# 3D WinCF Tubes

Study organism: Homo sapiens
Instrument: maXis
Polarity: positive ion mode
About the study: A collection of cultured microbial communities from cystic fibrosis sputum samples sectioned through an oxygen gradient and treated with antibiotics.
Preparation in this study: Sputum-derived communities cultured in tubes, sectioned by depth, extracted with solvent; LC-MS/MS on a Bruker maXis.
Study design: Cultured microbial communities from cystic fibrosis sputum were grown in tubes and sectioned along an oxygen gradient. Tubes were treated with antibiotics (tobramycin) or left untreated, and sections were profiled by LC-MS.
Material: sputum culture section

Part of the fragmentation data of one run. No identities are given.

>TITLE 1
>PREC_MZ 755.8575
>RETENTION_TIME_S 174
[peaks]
126.0553 (I=38)
132.0623 (I=38)
143.0749 (I=47)
155.0874 (I=38)
156.0718 (I=38)
187.0680 (I=34)
189.0856 (I=40)
229.1163 (I=100)
230.1209 (I=37)
286.1406 (I=91)
329.1459 (I=37)
354.1797 (I=35)
369.1498 (I=41)
399.2008 (I=38)
430.1931 (I=75)
515.2123 (I=40)
567.3578 (I=42)
609.2222 (I=35)
615.2674 (I=58)
625.3325 (I=64)
741.3560 (I=77)
753.3935 (I=43)

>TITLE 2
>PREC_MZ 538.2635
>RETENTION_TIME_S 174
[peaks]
127.0848 (I=26)
131.0818 (I=15)
132.0629 (I=22)
152.0793 (I=14)
155.0795 (I=45)
156.0815 (I=26)
166.1127 (I=15)
229.1181 (I=100)
230.1216 (I=17)
286.1413 (I=32)
287.1340 (I=15)
308.1622 (I=16)
345.0694 (I=15)
353.2141 (I=17)
381.6924 (I=21)
382.1800 (I=15)
392.2016 (I=15)
399.1810 (I=16)
410.1784 (I=27)
432.7156 (I=15)
502.2723 (I=16)
536.2640 (I=24)

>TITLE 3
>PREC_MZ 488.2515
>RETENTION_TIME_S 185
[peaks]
84.0774 (I=22)
86.0944 (I=16)
119.0443 (I=13)
120.0856 (I=13)
129.0659 (I=11)
132.0634 (I=24)
133.0554 (I=11)
143.1151 (I=12)
158.0897 (I=11)
175.1100 (I=11)
175.1326 (I=12)
203.1005 (I=100)
229.1624 (I=11)
258.1611 (I=27)
286.1445 (I=11)
307.1540 (I=13)
370.1734 (I=11)
379.6808 (I=12)
393.1739 (I=12)
422.2343 (I=12)
464.2504 (I=11)
464.5203 (I=13)

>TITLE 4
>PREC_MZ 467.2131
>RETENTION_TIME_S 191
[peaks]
56.0314 (I=14)
110.0662 (I=12)
112.0699 (I=12)
114.0909 (I=12)
120.0785 (I=100)
121.0840 (I=12)
129.0997 (I=21)
132.0598 (I=12)
141.0583 (I=15)
143.0794 (I=24)
147.0512 (I=12)
159.1103 (I=79)
188.1148 (I=14)
217.0709 (I=12)
258.1764 (I=12)
268.1700 (I=12)
281.1122 (I=28)
338.1840 (I=16)
350.1391 (I=13)
350.3400 (I=12)
359.1712 (I=12)
372.1497 (I=13)

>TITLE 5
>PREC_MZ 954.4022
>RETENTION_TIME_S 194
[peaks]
136.0625 (I=10)
217.0781 (I=11)
286.1416 (I=10)
318.1311 (I=11)
323.7722 (I=9)
361.1911 (I=9)
366.1382 (I=10)
393.1782 (I=10)
490.2291 (I=15)
508.2430 (I=100)
509.2101 (I=10)
509.2449 (I=15)
637.2781 (I=9)
665.1283 (I=10)
678.3022 (I=14)
702.2946 (I=16)
738.3293 (I=11)
756.9382 (I=12)
789.3412 (I=13)
911.8881 (I=10)
936.3950 (I=10)
954.4070 (I=22)

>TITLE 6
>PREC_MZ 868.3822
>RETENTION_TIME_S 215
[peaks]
136.0838 (I=21)
159.0944 (I=25)
215.1287 (I=21)
224.7599 (I=23)
299.0985 (I=23)
307.1642 (I=20)
333.1580 (I=100)
334.1556 (I=25)
355.1545 (I=30)
373.1561 (I=22)
496.2211 (I=20)
508.2383 (I=34)
518.2253 (I=20)
519.2239 (I=25)
535.2608 (I=22)
536.2266 (I=56)
537.2164 (I=22)
553.2581 (I=20)
694.3259 (I=48)
722.3188 (I=29)
723.3079 (I=23)
868.3856 (I=51)

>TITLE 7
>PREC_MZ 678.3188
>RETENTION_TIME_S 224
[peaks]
113.0676 (I=18)
132.0984 (I=31)
216.0892 (I=17)
219.1273 (I=17)
229.1445 (I=24)
231.0986 (I=29)
231.1705 (I=100)
269.1345 (I=18)
277.1596 (I=17)
352.9980 (I=20)
377.1404 (I=20)
435.5191 (I=17)
447.6752 (I=19)
457.1167 (I=17)
461.2274 (I=23)
473.2286 (I=22)
514.7020 (I=17)
519.7157 (I=17)
557.6636 (I=20)
563.2357 (I=17)
582.3227 (I=19)
662.1528 (I=18)

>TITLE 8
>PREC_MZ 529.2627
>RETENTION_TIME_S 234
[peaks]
116.0698 (I=17)
129.0997 (I=29)
132.0916 (I=20)
156.0888 (I=17)
169.1258 (I=17)
172.1147 (I=18)
187.1402 (I=27)
203.1003 (I=39)
214.1180 (I=18)
216.1474 (I=18)
227.0964 (I=23)
229.0569 (I=18)
231.1026 (I=17)
262.0909 (I=25)
271.1599 (I=19)
274.0910 (I=17)
300.1554 (I=100)
301.1627 (I=16)
401.1723 (I=41)
415.2395 (I=18)
416.1491 (I=18)
525.1799 (I=17)

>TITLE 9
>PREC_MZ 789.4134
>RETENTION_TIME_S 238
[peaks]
120.0761 (I=32)
128.9148 (I=13)
129.0977 (I=32)
141.1000 (I=33)
189.1155 (I=18)
237.1626 (I=16)
258.1470 (I=16)
286.1360 (I=15)
357.1739 (I=14)
431.1894 (I=16)
460.2305 (I=15)
488.2141 (I=25)
502.2723 (I=17)
573.3068 (I=31)
574.2958 (I=16)
601.3008 (I=62)
602.3019 (I=17)
621.3248 (I=16)
686.3928 (I=16)
714.3782 (I=18)
715.3812 (I=16)
789.4130 (I=100)

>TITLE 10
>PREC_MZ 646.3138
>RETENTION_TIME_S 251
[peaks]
120.0757 (I=23)
130.0627 (I=20)
133.0571 (I=21)
136.0739 (I=33)
159.0879 (I=21)
187.0685 (I=29)
238.1199 (I=17)
253.1194 (I=19)
282.1417 (I=21)
300.1567 (I=17)
302.1032 (I=17)
341.1815 (I=19)
401.1603 (I=16)
437.1969 (I=18)
438.2057 (I=26)
482.2590 (I=16)
520.2600 (I=19)
534.2517 (I=100)
534.3083 (I=23)
535.2606 (I=80)
547.2519 (I=17)
548.2280 (I=28)

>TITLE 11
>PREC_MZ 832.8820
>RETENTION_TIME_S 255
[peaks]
159.0887 (I=20)
204.0957 (I=16)
244.0890 (I=23)
246.1029 (I=20)
285.0946 (I=22)
302.1011 (I=20)
319.1221 (I=35)
320.1206 (I=28)
343.1574 (I=21)
343.1920 (I=16)
374.1618 (I=32)
430.2021 (I=23)
439.1848 (I=23)
457.2004 (I=29)
475.2130 (I=100)
476.2151 (I=32)
477.2200 (I=18)
488.1848 (I=18)
505.1992 (I=19)
671.3361 (I=25)
732.3349 (I=14)
818.4007 (I=26)

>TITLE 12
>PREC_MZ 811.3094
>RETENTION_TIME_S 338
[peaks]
89.1088 (I=5)
129.1497 (I=6)
177.0480 (I=6)
182.1175 (I=7)
184.0711 (I=6)
211.0606 (I=5)
215.1174 (I=5)
215.2720 (I=5)
249.1535 (I=5)
301.8159 (I=7)
326.2381 (I=5)
356.3604 (I=6)
367.6883 (I=5)
387.1589 (I=6)
390.8680 (I=5)
409.1621 (I=12)
425.1347 (I=100)
425.2137 (I=7)
426.1374 (I=35)
427.1518 (I=11)
583.8593 (I=5)
628.5083 (I=5)

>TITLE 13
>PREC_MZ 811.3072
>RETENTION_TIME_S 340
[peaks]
135.0025 (I=3)
236.1791 (I=3)
248.1126 (I=3)
282.2909 (I=4)
285.2783 (I=3)
318.8618 (I=3)
330.1236 (I=3)
341.2245 (I=3)
365.0014 (I=3)
409.1631 (I=6)
425.1349 (I=100)
425.1987 (I=5)
426.1387 (I=16)
427.1364 (I=10)
428.1361 (I=4)
428.1989 (I=4)
585.0122 (I=3)
715.2563 (I=3)
731.2411 (I=3)
749.2841 (I=4)

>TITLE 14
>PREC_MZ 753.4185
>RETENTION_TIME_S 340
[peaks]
109.0973 (I=13)
147.0516 (I=12)
176.9474 (I=13)
184.9019 (I=13)
204.0866 (I=13)
273.0885 (I=15)
289.1456 (I=16)
336.9599 (I=13)
338.2419 (I=16)
338.7796 (I=14)
355.8611 (I=13)
360.2546 (I=12)
365.2410 (I=12)
366.2320 (I=18)
369.2487 (I=15)
395.1989 (I=12)
409.1627 (I=100)
410.1602 (I=49)
411.1591 (I=24)
518.2439 (I=13)
540.1245 (I=14)
584.0605 (I=13)

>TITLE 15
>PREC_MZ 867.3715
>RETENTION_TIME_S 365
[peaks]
437.1908 (I=5)
453.1679 (I=100)
454.1700 (I=31)
455.1692 (I=14)

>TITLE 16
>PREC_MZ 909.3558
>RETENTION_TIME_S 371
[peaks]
101.0675 (I=13)
119.0835 (I=12)
201.1183 (I=11)
292.1075 (I=10)
310.1962 (I=13)
354.9429 (I=9)
366.9374 (I=12)
385.9704 (I=9)
407.2358 (I=13)
437.1910 (I=100)
438.1982 (I=22)
446.0993 (I=9)
491.1285 (I=13)
492.1255 (I=9)
499.1527 (I=18)
582.2507 (I=10)
604.9896 (I=9)
653.2108 (I=9)
666.4002 (I=11)
666.5131 (I=10)
724.4300 (I=9)
762.9991 (I=11)

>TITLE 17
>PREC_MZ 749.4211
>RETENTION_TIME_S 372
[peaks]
116.0785 (I=13)
124.9950 (I=9)
163.0496 (I=11)
184.0690 (I=11)
202.0907 (I=12)
238.1782 (I=14)
334.3049 (I=13)
335.2615 (I=10)
339.2078 (I=10)
341.3199 (I=10)
342.0512 (I=9)
353.2558 (I=11)
357.1485 (I=10)
387.8982 (I=12)
416.2186 (I=12)
437.1916 (I=100)
438.1977 (I=38)
439.2150 (I=11)
459.9347 (I=10)
470.7237 (I=10)
502.2316 (I=11)
610.2867 (I=11)

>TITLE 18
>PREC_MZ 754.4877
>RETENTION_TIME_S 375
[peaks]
119.0813 (I=7)
183.1489 (I=7)
184.0735 (I=10)
200.9520 (I=7)
217.1308 (I=8)
266.7623 (I=7)
295.0777 (I=6)
318.9435 (I=7)
344.0136 (I=8)
345.1723 (I=7)
400.9976 (I=6)
415.2175 (I=7)
436.1873 (I=7)
436.9557 (I=7)
437.1921 (I=100)
437.2895 (I=8)
438.1950 (I=10)
440.7537 (I=8)
452.8975 (I=8)
534.1902 (I=6)
613.0596 (I=7)
693.9597 (I=7)

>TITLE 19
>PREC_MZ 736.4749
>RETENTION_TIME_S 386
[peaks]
97.0766 (I=6)
143.0486 (I=6)
184.0744 (I=15)
189.0800 (I=6)
259.0940 (I=6)
295.1973 (I=6)
322.2780 (I=6)
350.9208 (I=5)
372.0923 (I=5)
403.0904 (I=6)
437.1941 (I=100)
437.2626 (I=6)
438.1932 (I=35)
438.3323 (I=7)
439.1918 (I=15)
446.0616 (I=5)
591.1780 (I=5)
592.3773 (I=6)
650.1863 (I=6)
678.2659 (I=6)
721.3141 (I=6)
736.4810 (I=6)

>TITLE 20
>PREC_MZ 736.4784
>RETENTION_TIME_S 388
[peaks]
70.0269 (I=6)
134.0135 (I=6)
162.0460 (I=6)
252.0044 (I=6)
265.2191 (I=5)
265.2483 (I=6)
282.2809 (I=13)
322.2773 (I=10)
325.2621 (I=6)
357.3215 (I=6)
393.3163 (I=6)
395.0923 (I=6)
436.8054 (I=7)
437.1931 (I=100)
437.2542 (I=6)
438.1945 (I=35)
452.8427 (I=6)
460.4807 (I=5)
513.2465 (I=9)
537.2134 (I=6)
564.9782 (I=6)
677.0035 (I=6)

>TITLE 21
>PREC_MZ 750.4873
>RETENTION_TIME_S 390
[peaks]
140.0613 (I=10)
169.0669 (I=8)
176.0731 (I=9)
184.0722 (I=16)
209.1011 (I=12)
242.9511 (I=11)
251.0773 (I=8)
266.2592 (I=11)
301.2115 (I=9)
322.2787 (I=10)
325.7173 (I=9)
330.8716 (I=9)
331.7980 (I=9)
386.8808 (I=9)
399.0454 (I=12)
414.9947 (I=9)
451.2067 (I=100)
451.3056 (I=11)
452.2108 (I=18)
499.2378 (I=8)
620.6382 (I=9)
643.7696 (I=9)

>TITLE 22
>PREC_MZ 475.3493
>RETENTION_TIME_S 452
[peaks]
110.0692 (I=10)
150.0902 (I=9)
163.0751 (I=14)
172.9560 (I=10)
176.9236 (I=9)
193.1197 (I=11)
194.1044 (I=12)
195.0792 (I=10)
199.0460 (I=15)
216.0659 (I=10)
217.0782 (I=15)
281.2431 (I=13)
316.9055 (I=10)
343.3946 (I=10)
348.1520 (I=12)
350.1690 (I=13)
350.2360 (I=12)
397.2884 (I=11)
399.2919 (I=11)
422.3000 (I=11)
473.3413 (I=36)
475.3475 (I=100)

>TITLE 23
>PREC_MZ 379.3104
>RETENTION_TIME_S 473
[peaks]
97.0648 (I=7)
110.0586 (I=8)
119.0833 (I=7)
135.0093 (I=6)
169.0797 (I=8)
173.1127 (I=8)
182.0819 (I=32)
183.0950 (I=9)
184.0674 (I=8)
195.0878 (I=10)
195.1136 (I=8)
208.1476 (I=7)
237.1330 (I=9)
243.8100 (I=8)
266.1650 (I=8)
313.3304 (I=7)
321.2301 (I=6)
352.3183 (I=7)
355.2048 (I=8)
356.3259 (I=9)
361.6782 (I=9)
379.3109 (I=100)

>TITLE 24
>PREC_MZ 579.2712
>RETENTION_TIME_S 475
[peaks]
97.0981 (I=17)
119.0855 (I=10)
120.0855 (I=14)
123.1150 (I=13)
162.0483 (I=12)
207.9912 (I=10)
225.0640 (I=12)
281.0861 (I=12)
295.3165 (I=11)
301.1423 (I=11)
309.1709 (I=10)
353.3788 (I=12)
363.8932 (I=13)
385.9387 (I=14)
405.1800 (I=10)
416.4292 (I=10)
473.2021 (I=11)
476.0388 (I=10)
477.2280 (I=12)
541.3674 (I=12)
576.4225 (I=21)
579.2748 (I=100)

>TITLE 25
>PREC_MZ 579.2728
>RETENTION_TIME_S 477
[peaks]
120.0811 (I=6)
121.0241 (I=6)
121.0656 (I=7)
121.0962 (I=6)
160.0528 (I=7)
198.1101 (I=6)
216.8670 (I=7)
270.3136 (I=6)
346.0367 (I=8)
357.2533 (I=6)
395.1352 (I=7)
413.2669 (I=6)
439.2812 (I=6)
469.2320 (I=6)
513.4300 (I=7)
544.5126 (I=6)
558.8701 (I=6)
561.2643 (I=12)
562.3060 (I=6)
577.2434 (I=7)
577.4799 (I=6)
579.2730 (I=100)

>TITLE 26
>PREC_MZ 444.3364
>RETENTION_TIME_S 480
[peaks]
95.0794 (I=33)
137.1290 (I=30)
144.0766 (I=25)
154.9735 (I=37)
162.1245 (I=32)
176.0706 (I=25)
182.0611 (I=32)
213.1335 (I=27)
259.2093 (I=28)
261.1268 (I=45)
270.3067 (I=25)
294.1703 (I=36)
301.2911 (I=26)
302.2062 (I=25)
311.2967 (I=33)
313.2745 (I=30)
329.1205 (I=32)
338.1178 (I=31)
340.1093 (I=27)
384.3593 (I=24)
442.0195 (I=25)
444.3357 (I=100)

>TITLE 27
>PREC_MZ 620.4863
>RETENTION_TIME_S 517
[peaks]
128.0696 (I=13)
135.0786 (I=16)
139.1053 (I=11)
140.0659 (I=11)
170.0659 (I=12)
177.1455 (I=12)
184.0711 (I=19)
261.1842 (I=14)
265.1152 (I=11)
265.1476 (I=12)
343.2173 (I=12)
357.1631 (I=12)
382.2630 (I=21)
522.5242 (I=11)
570.2154 (I=12)
576.4796 (I=13)
605.4731 (I=16)
617.5009 (I=16)
618.4611 (I=11)
618.5102 (I=17)
618.5518 (I=12)
620.4848 (I=100)

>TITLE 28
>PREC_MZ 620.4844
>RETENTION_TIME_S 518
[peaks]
96.0002 (I=9)
99.0767 (I=10)
100.9355 (I=8)
149.1440 (I=11)
171.1122 (I=9)
173.0968 (I=11)
175.1245 (I=8)
176.0649 (I=9)
184.0765 (I=23)
208.1044 (I=9)
225.1652 (I=9)
234.1544 (I=9)
249.1402 (I=10)
290.2106 (I=15)
295.2036 (I=12)
314.2068 (I=9)
343.2207 (I=9)
413.2181 (I=9)
600.4610 (I=9)
617.5092 (I=22)
618.4938 (I=22)
620.4887 (I=100)

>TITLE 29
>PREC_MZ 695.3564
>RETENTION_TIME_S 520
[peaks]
113.0550 (I=12)
138.0547 (I=13)
184.0703 (I=26)
227.1238 (I=12)
262.2233 (I=12)
264.2746 (I=11)
337.2673 (I=11)
338.2859 (I=11)
339.1859 (I=10)
366.3551 (I=10)
393.0812 (I=11)
525.2868 (I=17)
549.3903 (I=12)
581.2444 (I=34)
582.2546 (I=14)
583.2491 (I=13)
637.3043 (I=73)
638.3058 (I=40)
643.4622 (I=12)
659.2904 (I=100)
678.5715 (I=12)
691.3388 (I=10)

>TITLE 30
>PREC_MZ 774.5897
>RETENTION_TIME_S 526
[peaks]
59.9290 (I=6)
110.0734 (I=6)
120.9609 (I=6)
137.0965 (I=12)
140.0684 (I=6)
184.0716 (I=100)
185.0745 (I=8)
194.9974 (I=6)
269.1771 (I=7)
367.2348 (I=7)
371.2189 (I=6)
388.1765 (I=6)
415.2219 (I=6)
433.3152 (I=6)
458.1420 (I=6)
574.5659 (I=6)
603.5533 (I=9)
605.3862 (I=6)
631.5911 (I=6)
633.5837 (I=11)
634.5984 (I=9)
659.2843 (I=7)

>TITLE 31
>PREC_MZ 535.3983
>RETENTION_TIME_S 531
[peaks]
67.0171 (I=11)
95.0812 (I=11)
120.0901 (I=12)
133.0850 (I=12)
153.1031 (I=10)
175.1457 (I=10)
187.1712 (I=12)
189.0908 (I=12)
189.1673 (I=11)
192.1428 (I=10)
199.1272 (I=15)
243.1524 (I=12)
264.2647 (I=11)
324.3947 (I=12)
327.2941 (I=11)
397.3658 (I=100)
398.3649 (I=11)
398.4498 (I=13)
477.3302 (I=22)
493.0562 (I=11)
533.4642 (I=10)
535.3920 (I=10)

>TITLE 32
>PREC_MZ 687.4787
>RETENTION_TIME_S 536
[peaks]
125.0004 (I=9)
147.1819 (I=8)
156.9447 (I=8)
172.0135 (I=9)
180.1456 (I=10)
184.0726 (I=50)
257.0598 (I=9)
261.0401 (I=9)
275.1985 (I=8)
277.2105 (I=11)
335.2189 (I=22)
337.2776 (I=8)
342.7614 (I=8)
389.2190 (I=8)
391.2444 (I=8)
418.2004 (I=12)
546.0640 (I=8)
549.4885 (I=10)
592.4518 (I=8)
617.5097 (I=9)
685.4479 (I=72)
687.4799 (I=100)

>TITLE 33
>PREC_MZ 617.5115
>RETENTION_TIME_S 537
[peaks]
89.0545 (I=15)
109.1017 (I=13)
149.1324 (I=14)
159.1115 (I=11)
184.0716 (I=14)
233.1070 (I=15)
253.1389 (I=12)
265.2422 (I=13)
274.2565 (I=12)
301.2086 (I=29)
302.2245 (I=12)
333.1870 (I=11)
337.6652 (I=15)
343.2589 (I=12)
360.2101 (I=12)
361.2672 (I=13)
494.8689 (I=16)
579.5018 (I=12)
597.6202 (I=12)
615.4376 (I=17)
615.5835 (I=14)
617.5118 (I=100)

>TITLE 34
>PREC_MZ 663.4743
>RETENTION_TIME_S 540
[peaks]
108.0430 (I=13)
151.1075 (I=15)
173.1259 (I=17)
175.1286 (I=16)
203.1837 (I=17)
250.1773 (I=13)
264.2690 (I=60)
291.2283 (I=14)
320.0771 (I=13)
339.2921 (I=13)
341.1401 (I=13)
354.2296 (I=15)
452.3267 (I=14)
478.4149 (I=14)
495.2560 (I=25)
521.4514 (I=19)
607.3810 (I=17)
607.4271 (I=17)
628.4730 (I=14)
642.5800 (I=15)
661.4691 (I=28)
663.4785 (I=100)

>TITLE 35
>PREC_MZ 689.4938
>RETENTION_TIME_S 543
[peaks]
81.0661 (I=8)
119.0075 (I=9)
167.1133 (I=6)
184.0700 (I=33)
227.1267 (I=7)
264.2713 (I=8)
317.2075 (I=10)
328.2304 (I=8)
336.2304 (I=6)
337.2290 (I=6)
337.2716 (I=9)
353.2284 (I=36)
381.2592 (I=6)
456.3690 (I=8)
549.4181 (I=7)
579.0365 (I=7)
587.3898 (I=7)
685.4619 (I=19)
686.4609 (I=21)
686.6000 (I=7)
687.4753 (I=52)
689.4958 (I=100)

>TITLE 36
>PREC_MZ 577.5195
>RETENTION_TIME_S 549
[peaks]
93.9141 (I=15)
98.9919 (I=16)
104.0675 (I=17)
104.1027 (I=45)
104.1160 (I=40)
105.1043 (I=21)
111.0413 (I=20)
122.0632 (I=15)
135.1344 (I=20)
169.0542 (I=18)
184.0729 (I=100)
184.1082 (I=14)
190.1588 (I=14)
235.1449 (I=14)
237.1060 (I=13)
247.1776 (I=20)
264.2678 (I=17)
310.0356 (I=13)
313.2748 (I=13)
366.3213 (I=16)
574.5734 (I=13)
575.3956 (I=29)

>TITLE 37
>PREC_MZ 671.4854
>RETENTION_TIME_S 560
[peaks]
95.0563 (I=9)
130.0847 (I=8)
143.0846 (I=11)
185.0808 (I=13)
186.0692 (I=8)
209.1218 (I=9)
221.1690 (I=9)
306.2811 (I=9)
313.2668 (I=9)
320.2343 (I=9)
339.2803 (I=9)
347.2965 (I=9)
375.2478 (I=13)
376.2501 (I=9)
460.2429 (I=9)
468.3600 (I=10)
517.1506 (I=8)
575.5275 (I=9)
600.4523 (I=11)
605.5144 (I=9)
669.5977 (I=11)
671.4854 (I=100)

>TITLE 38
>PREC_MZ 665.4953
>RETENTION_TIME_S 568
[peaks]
144.0754 (I=3)
252.2626 (I=4)
264.2678 (I=12)
268.8741 (I=3)
269.1708 (I=3)
313.2737 (I=3)
314.2762 (I=3)
353.2318 (I=6)
354.2308 (I=5)
383.1525 (I=3)
405.4292 (I=3)
409.2525 (I=4)
410.2512 (I=3)
439.2068 (I=4)
468.3673 (I=3)
492.3689 (I=3)
495.2648 (I=9)
551.3389 (I=3)
552.3354 (I=4)
607.3805 (I=5)
663.4741 (I=6)
665.4954 (I=100)

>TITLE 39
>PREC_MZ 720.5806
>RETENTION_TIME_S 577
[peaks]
83.0834 (I=4)
115.0742 (I=4)
135.1090 (I=5)
143.0940 (I=4)
176.0708 (I=4)
184.0718 (I=100)
185.0757 (I=7)
227.1331 (I=4)
265.2572 (I=4)
313.2794 (I=4)
392.2963 (I=4)
424.3620 (I=4)
576.5081 (I=5)
577.5191 (I=21)
578.5128 (I=13)
579.5240 (I=7)
580.5334 (I=4)
606.5540 (I=5)
619.5107 (I=4)
717.5375 (I=6)
718.4244 (I=4)
718.5973 (I=5)

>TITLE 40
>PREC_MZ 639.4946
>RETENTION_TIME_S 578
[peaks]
79.0527 (I=7)
89.0601 (I=6)
101.0697 (I=5)
125.1042 (I=5)
161.1290 (I=5)
166.1257 (I=5)
177.1620 (I=5)
191.1553 (I=5)
201.1469 (I=6)
264.2698 (I=6)
265.2746 (I=10)
270.1960 (I=5)
303.1231 (I=5)
340.2894 (I=5)
382.3281 (I=5)
383.2538 (I=6)
437.3556 (I=5)
520.1972 (I=6)
637.4546 (I=8)
637.4947 (I=9)
637.6071 (I=5)
639.4940 (I=100)

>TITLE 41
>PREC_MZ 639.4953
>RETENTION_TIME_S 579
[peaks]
87.0406 (I=11)
133.0854 (I=7)
160.0430 (I=7)
163.1463 (I=7)
166.0896 (I=8)
181.1289 (I=7)
199.1247 (I=9)
227.1239 (I=7)
242.2732 (I=8)
264.2661 (I=13)
290.2083 (I=7)
311.2561 (I=7)
313.2824 (I=10)
339.2903 (I=9)
363.1889 (I=8)
382.2647 (I=10)
596.3957 (I=7)
603.5454 (I=8)
637.4461 (I=13)
637.4921 (I=16)
637.5292 (I=11)
639.4931 (I=100)

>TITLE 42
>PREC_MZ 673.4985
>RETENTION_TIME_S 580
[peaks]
125.0174 (I=4)
145.1008 (I=6)
171.1231 (I=4)
189.1048 (I=5)
250.1429 (I=5)
267.1523 (I=4)
283.2672 (I=5)
301.2062 (I=6)
313.2773 (I=8)
317.2042 (I=6)
318.2053 (I=6)
319.2281 (I=11)
329.2444 (I=8)
364.2846 (I=4)
375.2437 (I=6)
607.5354 (I=4)
654.4263 (I=5)
669.4661 (I=9)
670.4706 (I=42)
671.4861 (I=49)
671.5441 (I=9)
673.4952 (I=100)

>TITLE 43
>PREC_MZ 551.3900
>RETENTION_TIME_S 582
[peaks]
89.0579 (I=11)
109.0327 (I=12)
175.0982 (I=10)
177.1085 (I=12)
178.1110 (I=10)
185.1205 (I=11)
210.1196 (I=13)
211.0956 (I=18)
253.1159 (I=11)
264.2658 (I=92)
265.2680 (I=23)
279.2845 (I=12)
282.2759 (I=11)
353.2029 (I=10)
513.4282 (I=11)
516.5107 (I=12)
534.5139 (I=26)
534.6141 (I=10)
535.5233 (I=11)
549.3763 (I=46)
549.4172 (I=19)
551.3909 (I=100)

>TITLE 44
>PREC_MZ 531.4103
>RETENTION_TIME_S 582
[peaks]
89.0616 (I=43)
109.0978 (I=84)
110.1023 (I=53)
133.0822 (I=44)
144.0883 (I=46)
145.0956 (I=47)
166.0866 (I=51)
177.1064 (I=43)
222.1003 (I=46)
227.1265 (I=49)
230.1455 (I=45)
245.1290 (I=79)
248.2405 (I=45)
251.1260 (I=54)
281.2992 (I=42)
289.1620 (I=46)
313.2617 (I=50)
339.2877 (I=93)
365.3277 (I=51)
489.3547 (I=100)
491.3708 (I=47)
531.4110 (I=60)

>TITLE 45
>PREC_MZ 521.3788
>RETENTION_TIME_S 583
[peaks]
91.0519 (I=7)
95.0791 (I=8)
97.0999 (I=7)
116.0762 (I=7)
121.0590 (I=7)
129.0455 (I=8)
151.0070 (I=7)
201.1490 (I=7)
205.9192 (I=8)
209.1103 (I=27)
210.1541 (I=7)
239.2435 (I=9)
265.1375 (I=9)
310.2376 (I=7)
313.2680 (I=10)
377.2896 (I=14)
382.3267 (I=7)
401.2597 (I=7)
405.2935 (I=10)
406.2928 (I=13)
519.4153 (I=12)
521.3789 (I=100)

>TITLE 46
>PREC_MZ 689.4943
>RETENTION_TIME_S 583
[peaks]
184.0711 (I=17)
184.8853 (I=7)
185.0739 (I=7)
185.0989 (I=8)
205.1887 (I=9)
216.0684 (I=7)
224.0599 (I=8)
254.2652 (I=8)
282.1935 (I=8)
313.2747 (I=13)
339.2905 (I=14)
349.2043 (I=10)
353.2322 (I=8)
407.2405 (I=8)
521.3765 (I=7)
549.4809 (I=7)
627.4496 (I=8)
631.4553 (I=7)
686.4379 (I=35)
686.5317 (I=10)
687.4728 (I=53)
689.4936 (I=100)

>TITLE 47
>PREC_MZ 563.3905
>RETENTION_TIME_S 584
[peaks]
83.0831 (I=14)
120.0810 (I=15)
130.0569 (I=12)
138.1315 (I=12)
183.0975 (I=14)
184.1292 (I=14)
189.0905 (I=13)
216.1502 (I=12)
217.1245 (I=12)
233.1850 (I=13)
251.1253 (I=34)
282.2836 (I=23)
309.3209 (I=12)
327.3369 (I=14)
425.3948 (I=24)
546.5086 (I=12)
560.4588 (I=28)
561.3626 (I=20)
561.3956 (I=26)
561.4770 (I=24)
561.5469 (I=15)
563.3912 (I=100)

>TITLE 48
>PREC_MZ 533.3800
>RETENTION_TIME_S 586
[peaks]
117.0679 (I=10)
121.1007 (I=11)
169.1159 (I=10)
177.0557 (I=11)
232.2088 (I=11)
264.2776 (I=10)
266.2559 (I=11)
277.1393 (I=12)
280.2935 (I=10)
282.2690 (I=11)
340.2665 (I=15)
352.8074 (I=14)
377.2868 (I=11)
405.3682 (I=11)
421.3279 (I=9)
430.5053 (I=10)
446.4182 (I=10)
490.3776 (I=10)
491.3680 (I=9)
493.4326 (I=11)
531.4203 (I=18)
533.3801 (I=100)

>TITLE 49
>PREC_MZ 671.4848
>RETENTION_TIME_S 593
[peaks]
68.9349 (I=6)
87.0417 (I=10)
91.0845 (I=7)
96.0901 (I=7)
105.0676 (I=6)
135.0812 (I=6)
184.8967 (I=6)
193.1189 (I=9)
202.0048 (I=6)
211.0463 (I=6)
227.1001 (I=6)
262.2268 (I=6)
277.2240 (I=6)
282.2719 (I=8)
295.2421 (I=6)
317.2078 (I=8)
327.2820 (I=8)
351.2080 (I=6)
481.3845 (I=10)
535.3988 (I=6)
669.4680 (I=53)
671.4815 (I=100)

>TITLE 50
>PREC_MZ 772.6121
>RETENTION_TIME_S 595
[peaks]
85.0977 (I=9)
87.0395 (I=9)
89.0569 (I=9)
133.0835 (I=20)
135.1148 (I=9)
147.1120 (I=9)
184.0703 (I=100)
186.1231 (I=9)
245.1314 (I=9)
265.1577 (I=10)
342.3426 (I=9)
351.1519 (I=9)
385.3812 (I=10)
470.2239 (I=9)
495.3593 (I=10)
617.5065 (I=9)
631.5641 (I=9)
634.5901 (I=16)
678.3078 (I=9)
702.6462 (I=10)
740.5278 (I=9)
769.5172 (I=10)

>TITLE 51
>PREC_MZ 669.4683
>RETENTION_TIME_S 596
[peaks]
85.0977 (I=7)
95.0851 (I=6)
109.1015 (I=11)
143.1056 (I=7)
176.1576 (I=7)
179.1410 (I=6)
225.8253 (I=7)
277.2233 (I=14)
279.2364 (I=6)
293.2094 (I=7)
308.3259 (I=7)
311.2931 (I=6)
313.2660 (I=7)
317.2058 (I=9)
317.2445 (I=7)
335.2142 (I=6)
373.2414 (I=6)
385.2716 (I=6)
665.4902 (I=9)
666.5023 (I=15)
667.4476 (I=12)
669.4688 (I=100)

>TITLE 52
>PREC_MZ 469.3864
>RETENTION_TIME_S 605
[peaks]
82.9402 (I=13)
94.0605 (I=12)
105.0675 (I=11)
120.0072 (I=9)
133.0830 (I=11)
200.0738 (I=10)
205.1103 (I=11)
243.0782 (I=13)
243.2208 (I=10)
245.0721 (I=10)
266.2773 (I=10)
299.3170 (I=10)
306.1620 (I=10)
343.1699 (I=10)
354.2804 (I=9)
354.3312 (I=11)
372.2803 (I=12)
382.3024 (I=13)
386.3376 (I=9)
440.2849 (I=14)
467.2238 (I=12)
469.3883 (I=100)

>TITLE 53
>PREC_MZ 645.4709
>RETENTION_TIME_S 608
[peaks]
85.0593 (I=15)
91.0504 (I=17)
133.0833 (I=13)
135.1091 (I=18)
161.0810 (I=13)
181.1237 (I=14)
182.1177 (I=16)
219.9937 (I=13)
238.0713 (I=13)
264.2762 (I=36)
265.2034 (I=16)
277.2208 (I=18)
292.1862 (I=13)
313.2723 (I=27)
314.2715 (I=14)
333.2123 (I=23)
334.2147 (I=15)
428.2861 (I=13)
496.2806 (I=14)
643.4534 (I=25)
643.5225 (I=29)
645.4722 (I=100)

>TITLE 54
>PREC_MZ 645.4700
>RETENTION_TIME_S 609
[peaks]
105.0618 (I=11)
135.1208 (I=12)
149.0518 (I=11)
157.1209 (I=11)
163.1442 (I=11)
164.9137 (I=11)
203.0577 (I=11)
252.2704 (I=11)
262.2339 (I=10)
264.2688 (I=12)
264.3240 (I=10)
277.2213 (I=11)
308.2642 (I=10)
313.2720 (I=11)
327.1949 (I=12)
333.2071 (I=15)
334.2132 (I=10)
337.2641 (I=17)
353.2657 (I=15)
643.4662 (I=21)
643.5281 (I=13)
645.4709 (I=100)

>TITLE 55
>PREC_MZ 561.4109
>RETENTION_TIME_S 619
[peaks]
121.0639 (I=13)
146.1037 (I=14)
156.9799 (I=14)
163.1034 (I=13)
165.1229 (I=18)
187.1311 (I=12)
188.1223 (I=17)
206.1285 (I=15)
238.7345 (I=17)
299.3041 (I=12)
307.2177 (I=17)
335.9763 (I=13)
337.2784 (I=15)
346.3192 (I=14)
351.2570 (I=14)
395.1842 (I=12)
433.3078 (I=13)
481.9882 (I=13)
515.3195 (I=14)
559.4694 (I=12)
559.5165 (I=39)
561.4111 (I=100)

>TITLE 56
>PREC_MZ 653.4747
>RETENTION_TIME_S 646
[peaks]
86.1020 (I=6)
105.0745 (I=5)
132.0577 (I=5)
187.1497 (I=5)
252.2615 (I=8)
262.2234 (I=6)
264.2670 (I=31)
265.2073 (I=5)
265.2737 (I=9)
282.2761 (I=16)
317.2078 (I=18)
318.2135 (I=13)
335.2609 (I=8)
337.2780 (I=7)
373.2339 (I=9)
375.2360 (I=7)
390.9898 (I=6)
598.4897 (I=6)
650.4993 (I=7)
651.4405 (I=5)
651.4869 (I=9)
653.4739 (I=100)

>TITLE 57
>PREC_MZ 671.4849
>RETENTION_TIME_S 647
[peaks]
87.0416 (I=9)
97.1002 (I=9)
124.1099 (I=11)
141.0702 (I=8)
147.1144 (I=10)
165.1302 (I=9)
253.0027 (I=8)
269.1282 (I=8)
277.2124 (I=12)
326.3925 (I=9)
333.2015 (I=11)
339.2902 (I=10)
346.9181 (I=8)
354.2731 (I=8)
403.1905 (I=8)
421.8632 (I=8)
523.2707 (I=8)
605.4742 (I=9)
606.4846 (I=8)
617.5129 (I=9)
669.4650 (I=9)
671.4860 (I=100)

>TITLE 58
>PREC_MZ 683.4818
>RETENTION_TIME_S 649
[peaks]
63.0212 (I=14)
101.0675 (I=17)
115.0740 (I=13)
117.0873 (I=19)
147.1190 (I=13)
149.1345 (I=17)
168.0370 (I=14)
187.1468 (I=14)
279.2362 (I=13)
325.2008 (I=13)
414.3429 (I=13)
439.2482 (I=13)
551.3439 (I=13)
559.2372 (I=14)
601.5032 (I=14)
607.3973 (I=17)
615.4914 (I=100)
616.5007 (I=46)
617.5093 (I=21)
618.5225 (I=19)
627.4464 (I=13)
680.4832 (I=19)

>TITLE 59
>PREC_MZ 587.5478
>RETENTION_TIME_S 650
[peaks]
80.9428 (I=5)
95.0813 (I=6)
132.0965 (I=6)
166.0845 (I=5)
184.0704 (I=6)
231.9761 (I=6)
235.1692 (I=5)
243.0970 (I=5)
255.1607 (I=6)
257.1651 (I=5)
259.2286 (I=5)
283.2773 (I=6)
300.3018 (I=6)
445.2730 (I=5)
499.4561 (I=5)
531.2498 (I=5)
532.3500 (I=5)
545.4719 (I=5)
584.6225 (I=6)
585.4581 (I=5)
585.6086 (I=14)
587.5485 (I=100)

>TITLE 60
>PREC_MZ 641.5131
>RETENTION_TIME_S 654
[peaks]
48.9115 (I=33)
97.1004 (I=32)
109.0988 (I=34)
137.0968 (I=35)
139.1129 (I=35)
139.1364 (I=34)
201.1501 (I=50)
209.1507 (I=35)
227.1258 (I=33)
245.1445 (I=33)
275.1969 (I=100)
277.2205 (I=49)
292.3056 (I=33)
313.2782 (I=61)
314.2786 (I=40)
333.2009 (I=33)
355.1764 (I=32)
463.3105 (I=36)
544.9976 (I=35)
605.4841 (I=39)
608.4922 (I=43)
626.4683 (I=34)

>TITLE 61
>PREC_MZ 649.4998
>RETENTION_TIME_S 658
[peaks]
60.9724 (I=13)
95.0814 (I=13)
111.0895 (I=12)
117.0897 (I=13)
252.2669 (I=23)
264.2689 (I=100)
265.2690 (I=29)
277.2159 (I=27)
278.2159 (I=24)
282.2730 (I=23)
313.2784 (I=13)
333.2703 (I=12)
335.2133 (I=27)
351.2584 (I=13)
508.4709 (I=14)
632.5470 (I=12)
646.4800 (I=19)
646.5731 (I=12)
646.6262 (I=16)
647.4841 (I=88)
647.6228 (I=14)
649.5004 (I=87)

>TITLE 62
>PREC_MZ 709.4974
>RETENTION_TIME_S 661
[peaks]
103.0699 (I=16)
109.0973 (I=16)
171.0631 (I=14)
175.1327 (I=14)
186.1284 (I=16)
203.1363 (I=15)
215.1901 (I=15)
255.1604 (I=15)
280.2371 (I=16)
283.3305 (I=13)
298.1213 (I=13)
299.1897 (I=15)
339.2883 (I=16)
360.2470 (I=13)
385.0882 (I=14)
520.5272 (I=14)
565.5876 (I=13)
641.5124 (I=100)
642.5121 (I=30)
643.5209 (I=37)
653.5286 (I=16)
693.1691 (I=13)

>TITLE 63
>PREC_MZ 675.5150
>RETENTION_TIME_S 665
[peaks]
80.9452 (I=5)
131.0497 (I=5)
157.1263 (I=5)
159.1211 (I=5)
167.0052 (I=5)
261.2742 (I=6)
324.2944 (I=6)
335.2203 (I=7)
337.2333 (I=8)
363.2403 (I=8)
371.2374 (I=5)
391.2393 (I=6)
565.4039 (I=8)
615.5053 (I=5)
619.5306 (I=6)
641.8892 (I=5)
658.5560 (I=6)
672.4958 (I=5)
672.6263 (I=7)
673.4985 (I=32)
673.6112 (I=6)
675.5146 (I=100)
